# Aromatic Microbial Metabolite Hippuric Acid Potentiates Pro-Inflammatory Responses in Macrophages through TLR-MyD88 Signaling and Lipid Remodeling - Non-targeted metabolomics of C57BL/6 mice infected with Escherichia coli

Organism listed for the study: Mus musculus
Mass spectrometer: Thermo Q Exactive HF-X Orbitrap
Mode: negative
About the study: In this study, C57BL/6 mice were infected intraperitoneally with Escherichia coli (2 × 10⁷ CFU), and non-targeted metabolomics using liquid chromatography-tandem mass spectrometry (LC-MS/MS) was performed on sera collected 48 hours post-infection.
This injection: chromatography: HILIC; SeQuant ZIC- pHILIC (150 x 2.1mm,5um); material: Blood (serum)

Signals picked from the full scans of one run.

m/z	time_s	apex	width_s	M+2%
454.823	999	3.0e5	15	-
388.877	999	2.9e5	16	-
668.744	999	1.5e5	11	-
608.806	1000	2.8e5	12	-
432.841	1001	6.4e5	15	-
586.824	1001	2.3e5	15	-
630.788	1001	2.2e5	11	-
476.805	1001	1.2e5	14	-
86.975	1002	1.8e6	7	-
652.770	1002	1.5e5	11	-
424.854	1002	1.2e5	11	-
364.877	1002	1.0e5	22	-
298.906	1004	1.2e5	19	-
564.841	1004	1.2e5	16	-
174.970	1004	9.5e4	16	-
100.986	1005	1.8e6	6	-
174.952	1005	4.4e5	15	-
174.962	1005	3.8e5	5	-
93.035	1006	4.8e6	8	-
258.913	1006	6.7e5	32	-
324.885	1006	2.1e5	18	-
460.831	1006	1.3e5	18	-
121.029	1007	4.1e6	12	-
129.092	1007	2.3e6	5	-
89.024	1007	9.5e5	24	-
438.849	1007	3.2e5	22	-
143.108	1008	4.5e6	25	-
157.123	1009	4.9e6	7	-
115.076	1009	4.4e6	5	-
194.906	1009	2.3e6	25	-
218.921	1009	7.2e5	48	-
236.931	1009	4.8e5	43	-
280.921	1009	2.0e5	40	-
276.911	1009	9.8e4	44	-
86.975	1010	1.8e6	9	-
174.960	1010	4.1e5	31	-
614.813	1010	2.7e5	33	-
559.858	1010	1.1e5	12	-
658.832	1010	1.0e5	29	-
101.061	1012	4.6e6	22	-
96.970	1012	9.5e5	11	-
427.858	1012	1.0e5	15	-
416.867	1013	9.2e5	33	-
138.020	1014	5.3e6	28	-
592.831	1014	5.1e5	37	-
191.020	1014	4.9e5	139	-
118.918	1014	2.4e5	90	-
746.815	1014	2.1e5	49	-
636.796	1014	1.5e5	24	-
790.778	1014	1.3e5	11	-
647.841	1015	1.1e5	6	-
592.819	1015	1.0e5	45	-
196.939	1016	4.9e6	18	-
115.076	1016	4.4e6	7	-
116.928	1016	2.1e6	31	-
405.870	1016	1.2e5	6	-
256.906	1016	9.6e4	50	-
394.885	1017	1.6e6	56	-
174.952	1017	5.0e5	24	-
395.873	1017	1.4e5	25	-
768.797	1017	1.4e5	43	-
248.902	1017	9.6e4	41	-
93.035	1018	5.0e6	6	-
93.001	1018	1.0e6	23	-
96.970	1018	9.4e5	5	-
418.843	1018	1.2e5	99	-
84.009	1020	2.4e6	48	-
78.959	1020	1.1e6	23	-
138.020	1021	5.3e6	6	-
157.123	1021	5.1e6	25	-
101.061	1021	4.7e6	16	-
115.076	1021	4.6e6	18	-
143.108	1021	4.5e6	16	-
121.029	1021	4.3e6	14	-
87.045	1021	3.4e6	11	-
73.029	1021	2.5e6	45	-
80.975	1021	1.1e5	123	-
88.988	1021	1.0e5	52	-
129.092	1022	2.3e6	8	-
86.975	1022	1.9e6	9	-
103.999	1022	1.8e5	112	-
307.891	1022	1.2e5	20	-
344.320	1022	1.1e5	23	-
93.001	1024	1.0e6	8	-
582.822	1024	1.0e5	16	-
78.959	1025	1.1e6	11	-
74.991	1026	2.9e5	37	-
94.981	1027	5.4e6	28	-
87.045	1027	3.4e6	7	-
86.975	1027	2.0e6	8	-
570.849	1027	8.4e5	70	-
436.841	1027	1.5e5	63	-
659.815	1027	1.1e5	42	-
636.850	1029	1.0e5	11	-
94.993	1030	5.5e5	23	-
138.020	1031	5.2e6	8	-
129.092	1031	2.4e6	15	-
84.009	1031	2.2e6	14	-
174.952	1031	5.7e5	19	-
428.822	1031	1.2e5	137	-
594.807	1031	1.1e5	97	-
129.092	1032	2.2e6	3	-
416.855	1032	1.3e5	48	-
174.943	1032	1.2e5	11	-
174.938	1033	1.8e5	59	-
196.939	1034	4.1e6	7	-
93.001	1034	1.0e6	16	-
78.959	1035	1.1e6	8	-
594.795	1035	1.2e5	43	-
648.823	1035	1.1e5	37	-
194.906	1038	2.2e6	34	-
86.975	1038	1.9e6	7	-
96.970	1039	9.6e5	6	-
93.035	1040	4.8e6	10	-
94.981	1040	4.8e6	8	-
143.108	1041	4.6e6	18	-
157.123	1042	4.9e6	10	-
101.061	1042	4.7e6	5	-
196.939	1042	4.0e6	12	-
372.903	1042	2.4e6	135	-
171.139	1042	1.9e6	118	-
396.861	1042	2.7e5	125	-
115.076	1043	4.4e6	23	-
256.871	1043	4.3e5	127	-
410.850	1044	1.2e5	92	-
68.721	1044	1.0e5	128	-
747.798	1044	9.6e4	24	-
121.029	1046	4.0e6	23	-
129.092	1046	2.4e6	7	-
78.959	1046	1.1e6	7	-
548.867	1047	1.4e6	128	-
275.882	1047	1.2e6	125	-
196.895	1047	4.2e5	134	-
236.919	1047	1.2e5	74	-
770.759	1047	9.3e4	19	-
93.972	1047	9.3e4	5	-
174.975	1048	1.7e5	23	-
94.993	1049	5.8e5	18	-
143.108	1050	4.5e6	14	-
176.961	1050	9.0e5	147	-
276.880	1050	3.1e5	123	-
101.061	1051	4.7e6	15	-
73.029	1051	2.7e6	25	-
96.970	1051	9.9e5	15	-
560.840	1052	1.3e5	8	-
350.933	1052	9.5e4	37	-
94.981	1053	5.2e6	11	-
84.009	1053	2.5e6	15	-
157.123	1055	5.0e6	8	-
129.092	1055	2.4e6	8	-
116.929	1055	2.3e6	31	-
86.975	1055	1.9e6	17	-
78.959	1055	1.2e6	59	-
74.991	1055	3.5e5	87	-
215.937	1055	1.4e5	135	-
84.009	1057	2.2e6	16	-
194.906	1058	2.0e6	10	-
724.833	1058	2.3e5	85	-
87.045	1059	3.7e6	34	-
94.993	1059	6.7e5	12	-
357.910	1059	9.4e4	8	-
196.939	1063	3.3e6	9	-
138.020	1064	5.3e6	11	-
157.123	1064	5.0e6	10	-
101.061	1064	4.9e6	6	-
115.076	1064	4.6e6	20	-
121.029	1064	4.1e6	12	-
572.813	1064	2.2e5	126	-
174.961	1065	5.5e5	43	-
414.859	1065	2.5e5	151	-
350.933	1065	1.0e5	11	-
256.918	1066	1.8e5	144	-
121.029	1067	4.1e6	9	-
86.975	1067	1.9e6	20	-
112.986	1067	5.6e5	48	-
158.950	1067	1.7e5	133	-
84.009	1069	2.2e6	7	-
194.906	1069	2.0e6	28	-
94.981	1070	5.2e6	16	-
272.934	1070	1.5e5	121	-
178.884	1070	1.3e5	131	-
736.805	1070	9.4e4	26	-
129.092	1072	2.4e6	20	-
94.993	1072	7.6e5	12	-
93.001	1073	1.0e6	34	-
174.970	1073	1.2e5	19	-
196.939	1074	3.0e6	20	-
101.061	1075	4.8e6	14	-
73.029	1075	2.6e6	8	-
89.024	1075	1.1e6	52	-
334.849	1075	5.0e5	131	-
116.928	1076	2.0e6	26	-
472.857	1077	9.6e4	92	-
138.020	1078	5.4e6	42	-
96.970	1078	9.8e5	27	-
174.952	1078	6.3e5	23	-
94.981	1080	5.2e6	10	-
87.045	1080	3.6e6	32	-
73.029	1080	2.6e6	49	-
570.836	1080	1.8e5	113	-
